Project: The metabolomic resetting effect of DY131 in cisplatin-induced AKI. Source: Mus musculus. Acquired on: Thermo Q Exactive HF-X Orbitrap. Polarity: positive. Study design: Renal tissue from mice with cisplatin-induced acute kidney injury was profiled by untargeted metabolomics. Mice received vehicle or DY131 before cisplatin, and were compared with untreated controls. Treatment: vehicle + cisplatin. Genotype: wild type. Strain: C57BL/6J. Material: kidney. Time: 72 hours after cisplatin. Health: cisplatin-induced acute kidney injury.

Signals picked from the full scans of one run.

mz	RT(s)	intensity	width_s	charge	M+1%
204.1	142	2.3e5	6	-	-
754.5	142	1.5e5	10	-	-
207.2	142	8.7e4	29	-	-
166.1	142	4.6e4	12	-	-
140.1	143	2.3e5	5	-	-
185.1	143	3.3e4	14	-	-
142.1	143	9.9e4	24	-	-
601.5	144	6.9e4	12	-	-
158.1	144	3.7e4	19	-	-
208.2	145	2.7e5	55	-	-
866.6	145	1.3e5	6	-	-
194.2	145	1.2e5	35	-	-
80.0	145	5.6e4	10	-	-
706.5	146	3.6e5	24	1	54
140.1	146	2.4e5	6	-	-
718.5	146	1.7e5	38	1	48
702.5	146	1.4e5	40	1	56
340.1	146	9.0e4	29	-	-
156.1	146	4.0e4	13	-	-
720.6	147	1.6e5	34	1	53
212.2	147	1.1e5	30	-	-
704.5	147	8.6e4	32	-	-
116.1	147	7.5e4	25	-	-
141.1	147	7.3e4	27	-	-
188.1	147	3.6e4	7	-	-
94.1	148	1.0e5	62	-	-
127.1	149	7.9e4	40	-	-
303.2	149	7.2e4	30	-	-
728.6	149	6.8e4	13	-	-
360.3	149	3.7e4	9	-	-
604.5	149	3.7e4	11	-	-
260.1	150	1.3e5	15	-	-
867.6	150	1.0e5	18	-	-
199.1	150	9.4e4	9	-	-
258.1	150	7.5e4	15	-	-
74.1	151	2.2e5	17	-	-
100.1	151	1.6e5	43	-	-
288.3	151	1.5e5	24	-	-
180.1	151	1.2e5	10	-	-
89.1	151	1.0e5	9	-	-
